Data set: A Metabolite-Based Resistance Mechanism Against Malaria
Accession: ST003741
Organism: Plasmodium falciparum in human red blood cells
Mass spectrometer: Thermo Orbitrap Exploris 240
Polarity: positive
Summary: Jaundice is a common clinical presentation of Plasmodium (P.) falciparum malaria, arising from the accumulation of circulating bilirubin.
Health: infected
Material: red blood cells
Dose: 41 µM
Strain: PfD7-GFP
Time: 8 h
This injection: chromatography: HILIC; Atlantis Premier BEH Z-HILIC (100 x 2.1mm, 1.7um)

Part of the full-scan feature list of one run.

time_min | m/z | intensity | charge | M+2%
13.29 | 332.8844 | 1.0e5 | - | -
13.29 | 843.5562 | 8.1e4 | - | -
13.29 | 456.0061 | 7.0e4 | - | -
13.29 | 890.4117 | 6.7e4 | - | -
13.29 | 796.1567 | 5.7e4 | - | -
13.30 | 358.0294 | 2.0e5 | - | -
13.30 | 374.0033 | 6.7e4 | - | -
13.30 | 721.1918 | 6.4e4 | - | -
13.32 | 124.0391 | 1.1e5 | - | -
13.33 | 759.3011 | 7.5e4 | - | -
13.36 | 847.0535 | 8.5e4 | - | -
13.36 | 485.1984 | 8.3e4 | - | -
13.38 | 779.6089 | 1.1e5 | - | -
13.38 | 838.1080 | 6.0e4 | - | -
13.39 | 846.9427 | 7.4e4 | - | -
13.39 | 779.3358 | 7.3e4 | - | -
13.39 | 387.0299 | 6.0e4 | - | -
13.39 | 267.0713 | 6.0e4 | - | -
13.41 | 84.0806 | 5.1e5 | 1 | -
13.41 | 169.0945 | 1.7e5 | - | -
13.41 | 482.1527 | 1.2e5 | - | -
13.41 | 857.3691 | 9.5e4 | - | -
13.41 | 799.6328 | 8.8e4 | - | -
13.41 | 779.8815 | 6.8e4 | - | -
13.41 | 152.1293 | 5.9e4 | - | -
13.41 | 759.2510 | 5.5e4 | - | -
13.43 | 136.1062 | 1.3e5 | - | -
13.43 | 213.0979 | 1.1e5 | - | -
13.43 | 89.0973 | 1.1e5 | - | -
13.43 | 129.1020 | 9.4e4 | - | -
13.43 | 148.1096 | 5.7e4 | - | -
13.44 | 843.5003 | 1.3e5 | - | -
13.44 | 759.6023 | 7.6e4 | - | -
13.44 | 888.2912 | 6.3e4 | - | -
13.46 | 888.3496 | 6.7e4 | - | -
13.46 | 757.6012 | 5.7e4 | - | -
13.47 | 262.1394 | 1.3e5 | - | -
13.47 | 840.3878 | 9.2e4 | - | -
13.47 | 846.5534 | 8.5e4 | - | -
13.47 | 890.3516 | 6.6e4 | - | -
13.47 | 893.4696 | 6.4e4 | - | -
13.49 | 86.0962 | 1.9e5 | - | -
13.49 | 103.1227 | 1.3e5 | - | -
13.49 | 846.6097 | 1.2e5 | - | -
13.49 | 802.4735 | 9.0e4 | - | -
13.49 | 842.4985 | 8.8e4 | - | -
13.49 | 794.1064 | 6.1e4 | - | -
13.50 | 757.0508 | 6.3e4 | - | -
13.53 | 364.0648 | 1.3e5 | - | -
13.53 | 275.9341 | 9.1e4 | - | -
13.53 | 889.7044 | 9.0e4 | - | -
13.53 | 798.3691 | 6.0e4 | - | -
13.53 | 797.8941 | 5.9e4 | - | -
13.53 | 233.1857 | 5.8e4 | - | -
13.55 | 205.1179 | 2.0e5 | - | -
13.55 | 262.9065 | 6.7e4 | - | -
13.55 | 882.4092 | 6.5e4 | - | -
13.55 | 425.1960 | 5.6e4 | - | -
13.56 | 194.1172 | 4.5e5 | - | -
13.56 | 241.0308 | 4.1e5 | - | -
13.56 | 249.0450 | 1.9e5 | - | -
13.56 | 375.3212 | 1.8e5 | 1 | -
13.56 | 840.1653 | 8.5e4 | - | -
13.56 | 891.5258 | 7.5e4 | - | -
13.58 | 118.0860 | 5.4e5 | 1 | -
13.58 | 243.0262 | 1.0e5 | - | -
13.58 | 156.1493 | 7.1e4 | - | -
13.60 | 349.2077 | 1.3e5 | - | -
13.60 | 842.2776 | 1.1e5 | - | -
13.60 | 796.1040 | 8.4e4 | - | -
13.60 | 798.1583 | 6.5e4 | - | -
13.61 | 261.0367 | 7.7e4 | - | -
13.61 | 511.0959 | 6.2e4 | - | -
13.61 | 890.0584 | 5.9e4 | - | -
13.64 | 846.8316 | 1.2e5 | - | -
13.64 | 837.9965 | 5.9e4 | - | -
13.66 | 842.6665 | 1.1e5 | - | -
13.66 | 840.2204 | 8.4e4 | - | -
13.66 | 721.4783 | 8.1e4 | - | -
13.66 | 891.7053 | 6.9e4 | - | -
13.66 | 796.3678 | 6.9e4 | - | -
13.66 | 888.9980 | 6.5e4 | - | -
13.67 | 842.3878 | 1.2e5 | 1 | -
13.67 | 840.8306 | 9.2e4 | - | -
13.67 | 852.4729 | 7.9e4 | - | -
13.67 | 799.5799 | 7.3e4 | - | -
13.67 | 794.7338 | 5.9e4 | - | -
13.67 | 892.6441 | 5.6e4 | - | -
13.69 | 374.3008 | 9.9e4 | - | -
13.69 | 797.5288 | 6.7e4 | - | -
13.69 | 797.6325 | 5.5e4 | - | -
13.70 | 888.3513 | 9.3e4 | - | -
13.70 | 839.0538 | 8.0e4 | - | -
13.72 | 759.5018 | 2.0e5 | - | -
13.72 | 758.3998 | 1.1e5 | - | -
13.72 | 721.0966 | 1.0e5 | - | -
13.72 | 891.2946 | 1.0e5 | - | -
13.72 | 796.0489 | 8.5e4 | - | -
13.72 | 156.0765 | 7.3e4 | - | -
13.72 | 887.1757 | 7.3e4 | - | -
13.73 | 838.7766 | 1.4e5 | 1 | -
13.73 | 796.7374 | 1.3e5 | - | -
13.73 | 840.8876 | 1.2e5 | - | -
13.73 | 843.4439 | 1.2e5 | 1 | -
13.73 | 174.1598 | 1.0e5 | - | -
13.73 | 891.2364 | 7.9e4 | - | -
13.73 | 794.0494 | 7.8e4 | - | -
13.73 | 366.9973 | 5.5e4 | - | -
13.75 | 133.0936 | 1.8e5 | - | -
13.75 | 146.1610 | 1.5e5 | - | -
13.75 | 896.3480 | 1.2e5 | - | -
13.75 | 896.2918 | 1.1e5 | - | -
13.75 | 892.1750 | 1.1e5 | - | -
13.75 | 275.0376 | 9.7e4 | - | -
13.75 | 133.0931 | 9.1e4 | - | -
13.75 | 842.8336 | 8.0e4 | - | -
13.75 | 75.0932 | 6.0e4 | - | -
13.77 | 797.5814 | 1.9e5 | - | -
13.77 | 357.2162 | 1.7e5 | - | -
13.77 | 483.1220 | 1.7e5 | - | -
13.77 | 889.9395 | 1.6e5 | - | -
13.77 | 373.0142 | 1.5e5 | - | -
13.77 | 134.0940 | 1.4e5 | - | -
13.77 | 265.1867 | 1.3e5 | - | -
13.77 | 838.8324 | 1.3e5 | - | -
13.77 | 133.1010 | 1.3e5 | - | -
13.77 | 779.4268 | 1.2e5 | - | -
13.77 | 316.1627 | 9.8e4 | - | -
13.77 | 155.0788 | 9.7e4 | - | -
13.77 | 112.1119 | 9.3e4 | - | -
13.77 | 802.3149 | 8.1e4 | - | -
13.77 | 794.8929 | 7.7e4 | - | -
13.77 | 842.7764 | 7.4e4 | - | -
13.77 | 756.6005 | 7.0e4 | - | -
13.77 | 888.4659 | 6.9e4 | - | -
13.77 | 401.1104 | 6.6e4 | - | -
13.77 | 468.1370 | 6.1e4 | - | -
13.77 | 388.9882 | 5.7e4 | - | -
13.78 | 129.1384 | 3.9e5 | - | -
13.78 | 138.1137 | 2.0e5 | - | -
13.78 | 147.1620 | 1.9e5 | - | -
13.78 | 799.5275 | 1.4e5 | - | -
13.78 | 891.8224 | 1.2e5 | - | -
13.78 | 385.1453 | 1.0e5 | - | -
13.78 | 793.9955 | 9.1e4 | - | -
13.78 | 721.1438 | 8.9e4 | - | -
13.78 | 779.5167 | 8.5e4 | - | -
13.78 | 799.6859 | 8.1e4 | - | -
13.78 | 756.4506 | 7.1e4 | - | -
13.78 | 177.0608 | 6.4e4 | - | -
13.78 | 839.2232 | 6.2e4 | - | -
13.78 | 805.3671 | 5.9e4 | - | -
13.78 | 121.0872 | 5.8e4 | - | -
13.80 | 840.9996 | 2.3e5 | - | -
13.80 | 759.4509 | 2.0e5 | - | -
13.80 | 889.8814 | 1.6e5 | - | -
13.80 | 891.7012 | 1.5e5 | - | -
13.80 | 896.7046 | 1.3e5 | - | -
13.80 | 799.6314 | 1.1e5 | - | -
13.80 | 839.4402 | 1.0e5 | - | -
13.80 | 850.4481 | 1.0e5 | - | -
13.80 | 890.3513 | 7.6e4 | - | -
13.80 | 848.6625 | 6.5e4 | - | -
13.80 | 262.1394 | 6.2e4 | - | -
13.80 | 844.8308 | 6.0e4 | - | -
13.81 | 887.9361 | 1.2e5 | - | -
13.81 | 891.7640 | 1.0e5 | - | -
13.81 | 846.6087 | 1.0e5 | - | -
13.81 | 887.3480 | 8.0e4 | - | -
13.81 | 891.5870 | 7.8e4 | - | -
13.81 | 688.4555 | 7.3e4 | - | -
13.81 | 217.1043 | 6.5e4 | - | -
13.81 | 796.4720 | 6.2e4 | - | -
13.81 | 837.7752 | 6.1e4 | - | -
13.83 | 798.0008 | 9.9e4 | - | -
13.83 | 721.5732 | 8.1e4 | - | -
13.86 | 374.3007 | 1.2e5 | - | -
13.86 | 757.0007 | 9.8e4 | - | -
13.86 | 795.1040 | 6.9e4 | - | -
13.87 | 794.7349 | 9.3e4 | - | -
13.87 | 794.7890 | 8.4e4 | - | -
13.87 | 847.0006 | 7.8e4 | - | -
13.87 | 848.8295 | 7.0e4 | - | -
13.87 | 892.8213 | 6.3e4 | - | -
13.87 | 837.1065 | 5.6e4 | - | -
13.87 | 797.7374 | 5.6e4 | - | -
13.89 | 893.4107 | 1.3e5 | - | -
13.89 | 759.1502 | 6.4e4 | 2 | -
13.89 | 893.4692 | 6.1e4 | - | -
13.90 | 837.9399 | 1.2e5 | - | -
13.90 | 723.1446 | 9.2e4 | - | -
13.90 | 891.2954 | 6.4e4 | - | -
13.90 | 275.9341 | 6.3e4 | - | -
13.92 | 798.0524 | 1.5e5 | - | -
13.92 | 347.1668 | 1.2e5 | - | -
13.92 | 90.0911 | 1.2e5 | - | -
13.92 | 757.6511 | 9.5e4 | - | -
13.92 | 839.6651 | 9.1e4 | - | -
13.92 | 839.1076 | 8.1e4 | - | -
13.92 | 262.9065 | 7.3e4 | - | -
